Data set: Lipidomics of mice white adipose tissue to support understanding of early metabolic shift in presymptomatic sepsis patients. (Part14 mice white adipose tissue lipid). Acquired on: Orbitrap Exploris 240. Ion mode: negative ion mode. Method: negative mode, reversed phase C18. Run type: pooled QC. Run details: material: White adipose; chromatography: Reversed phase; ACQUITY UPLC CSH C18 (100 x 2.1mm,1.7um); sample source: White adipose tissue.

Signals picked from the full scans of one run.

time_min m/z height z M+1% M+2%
4.04 745.138 1.3e6 1 55 28
4.04 797.125 8.6e5 1 77 -
4.04 249.978 3.7e5 - - -
4.04 449.061 3.4e5 - - -
4.05 821.115 2.8e6 1 79 74
4.05 202.079 2.2e6 1 13 -
4.05 849.110 1.8e6 1 75 65
4.05 744.138 1.6e6 - - -
4.05 444.106 1.3e6 1 20 94
4.05 778.035 1.0e6 1 47 -
4.05 1372.309 8.6e5 1 87 69
4.05 1371.309 6.3e5 - - -
4.05 523.059 5.5e5 1 52 43
4.05 711.148 5.4e5 1 68 -
4.05 936.109 5.0e5 - - -
4.05 645.100 4.3e5 1 38 -
4.05 663.089 4.1e5 1 49 53
4.05 454.134 3.9e5 - - -
4.05 448.099 3.9e5 - - -
4.06 203.087 7.0e5 - - -
4.06 782.073 3.6e5 1 46 -
4.07 725.122 2.5e6 1 50 -
4.08 755.114 2.3e6 1 66 47
4.09 731.154 2.5e6 1 72 63
4.09 728.123 3.3e5 - - -
4.10 922.078 1.1e6 1 85 103
4.10 903.152 6.5e5 1 72 54
4.10 933.106 5.0e5 1 62 -
4.10 869.165 4.8e5 1 63 82
4.10 535.098 3.5e5 1 56 -
4.11 645.130 1.1e6 1 54 63
4.11 935.107 6.5e5 - - -
4.11 947.182 4.9e5 1 68 73
4.11 932.106 4.3e5 - - -
4.11 937.105 3.5e5 1 59 -
4.11 958.053 3.3e5 1 66 102
4.13 461.116 2.2e6 1 38 23
4.13 593.122 2.2e6 1 56 -
4.13 445.084 1.9e6 1 41 22
4.13 371.066 1.8e6 1 29 18
4.13 611.133 6.3e5 1 53 36
4.13 299.027 5.4e5 - - -
4.13 746.167 3.9e5 1 51 -
4.13 1083.349 3.6e5 1 100 67
4.13 1420.263 3.4e5 1 127 -
4.13 870.047 3.4e5 1 50 31
4.13 1082.348 3.2e5 - - -
4.14 669.119 2.0e6 1 58 44
4.14 719.149 1.9e6 1 64 66
4.14 224.027 1.9e6 1 8 -
4.14 298.047 1.7e6 - - -
4.14 225.025 1.2e6 - - -
4.14 299.043 1.1e6 1 14 -
4.15 1360.278 4.6e5 1 96 -
4.15 724.148 4.1e5 - - -
4.16 655.068 2.8e6 1 51 41
4.16 859.111 1.2e6 1 65 51
4.16 781.094 7.1e5 - - -
4.16 783.091 6.3e5 1 65 -
4.16 782.095 5.8e5 - - -
4.16 728.116 4.0e5 1 46 -
4.16 1350.248 3.6e5 - - -
4.17 768.109 2.6e6 1 55 37
4.17 667.195 1.2e6 1 57 46
4.17 834.005 1.0e6 1 78 86
4.17 844.036 1.0e6 1 68 63
4.17 731.177 8.1e5 1 49 -
4.17 711.161 7.6e5 1 42 -
4.17 815.081 7.1e5 - - -
4.17 1300.292 6.9e5 1 120 94
4.17 791.123 5.6e5 1 69 48
4.17 357.013 5.5e5 1 32 -
4.17 1351.249 5.0e5 1 127 106
4.17 772.136 4.4e5 1 72 65
4.17 706.110 3.3e5 1 60 55
4.18 752.047 1.5e6 1 48 14
4.18 1290.263 7.1e5 1 105 -
4.18 782.161 3.3e5 - - -
4.19 742.018 6.7e5 1 38 -
4.19 756.079 5.6e5 1 43 -
4.19 672.150 3.3e5 1 54 41
4.20 738.020 1.3e6 1 52 91
4.20 713.147 1.1e6 1 59 32
4.20 755.078 6.1e5 - - -
4.21 744.047 1.8e6 1 61 80
4.21 727.120 8.4e5 - - -
4.22 734.018 1.5e6 1 58 100
4.22 219.845 3.5e5 - - -
4.25 579.070 8.8e5 - - -
4.25 894.063 4.7e5 1 68 78
4.25 654.302 4.5e5 1 27 -
4.25 804.015 4.4e5 1 65 62
4.25 879.194 4.3e5 1 68 53
4.25 581.069 3.3e5 1 49 -
4.27 828.095 2.0e6 1 72 51
4.27 669.120 1.3e6 1 61 44
4.27 719.149 1.1e6 1 59 73
4.27 371.066 1.1e6 1 26 19
4.27 846.009 4.8e5 1 56 60
4.27 746.167 3.9e5 1 67 51
4.27 797.168 3.4e5 1 61 -
4.28 595.101 1.3e6 1 46 35
4.29 731.158 5.0e5 1 69 68
4.31 834.006 2.5e6 1 70 91
4.31 781.093 7.2e5 1 77 81
4.31 859.113 6.5e5 1 72 49
4.32 815.081 1.6e6 1 70 62
4.32 844.035 1.2e6 1 76 57
4.32 785.090 5.2e5 1 47 46
4.32 871.978 4.0e5 1 56 59
4.33 655.067 1.2e6 1 61 53
4.33 715.126 7.0e5 - - -
4.34 716.125 5.4e5 - - -
4.35 886.013 1.5e6 1 76 110
4.35 919.005 1.3e6 1 52 -
4.35 579.071 9.2e5 - - -
4.35 580.070 5.8e5 - - -
4.35 930.058 5.4e5 - - -
4.35 879.136 3.6e5 - - -
4.35 872.067 3.5e5 - - -
4.36 792.142 1.6e6 - - -
4.36 779.115 8.8e5 - - -
4.36 677.093 5.8e5 - - -
4.36 699.094 4.0e5 1 47 -
4.36 948.118 4.0e5 - - -
4.36 949.119 3.9e5 1 74 -
4.36 1014.086 3.4e5 - - -
4.37 924.037 3.4e6 1 85 92
4.37 849.111 2.7e6 1 77 54
4.37 731.066 2.4e6 1 63 57
4.37 934.066 1.4e6 1 72 55
4.37 938.094 7.2e5 1 85 100
4.37 929.056 3.8e5 - - -
4.37 975.970 3.6e5 1 58 74
4.39 461.116 2.2e6 1 50 28
4.39 905.977 1.7e6 1 64 75
4.39 903.979 1.3e6 1 68 -
4.39 781.115 8.4e5 1 49 -
4.39 431.032 7.5e5 1 42 -
4.39 869.009 5.1e5 1 69 101
4.40 507.121 1.3e6 1 37 26
4.40 780.117 6.3e5 - - -
4.40 942.086 4.2e5 - - -
4.40 974.021 3.9e5 - - -
4.40 932.059 3.4e5 - - -
4.40 891.073 3.3e5 - - -
4.41 787.147 5.7e5 1 78 -
4.41 881.037 4.6e5 - - -
4.41 879.040 4.1e5 1 63 -
4.41 931.060 3.3e5 - - -
4.42 1487.286 1.1e6 1 144 -
4.42 879.194 9.3e5 1 47 47
4.42 745.050 9.1e5 - - -
4.42 719.148 6.7e5 - - -
4.42 811.128 5.2e5 - - -
4.42 1397.230 5.0e5 1 127 -
4.42 912.013 4.4e5 1 73 -
4.42 815.139 4.1e5 1 57 -
4.42 857.131 4.0e5 - - -
4.43 797.126 3.3e6 1 69 97
4.43 653.087 1.8e6 - - -
4.43 824.147 1.6e6 1 67 61
4.43 654.087 1.4e6 1 68 25
4.43 203.087 1.3e6 - - -
4.43 744.227 1.1e6 1 75 -
4.43 744.209 9.9e5 - - -
4.43 761.147 9.2e5 1 68 77
4.43 581.048 8.0e5 1 55 45
4.43 1247.218 7.1e5 1 115 109
4.43 793.141 7.0e5 1 48 -
4.43 821.120 6.9e5 1 79 60
4.43 731.175 5.2e5 - - -
4.43 873.046 3.8e5 - - -
4.44 297.047 3.1e6 - - -
4.44 717.104 3.0e6 1 72 56
4.44 371.066 1.9e6 1 28 22
4.44 1337.266 1.1e6 1 129 -
4.44 889.014 1.0e6 1 77 42
4.44 373.045 9.8e5 1 28 -
4.44 299.027 8.2e5 - - -
4.44 298.047 7.5e5 - - -
4.44 721.146 5.7e5 - - -
4.44 720.148 5.4e5 - - -
4.44 447.063 4.9e5 1 48 -
4.44 203.074 4.7e5 - - -
4.44 599.060 4.2e5 - - -
4.44 225.008 3.8e5 - - -
4.44 1157.169 3.6e5 1 110 103
4.44 201.071 3.6e5 - - -
4.44 299.044 3.6e5 - - -
4.44 896.040 3.6e5 - - -
4.44 1015.088 3.4e5 - - -
4.45 521.082 1.3e6 1 49 38
4.45 595.100 6.9e5 1 52 34
4.45 722.050 6.0e5 1 74 53
4.45 834.036 5.1e5 - - -
4.45 325.184 5.0e5 - - -
4.45 835.033 4.4e5 - - -
4.45 339.199 3.8e5 - - -
4.45 820.134 3.8e5 - - -
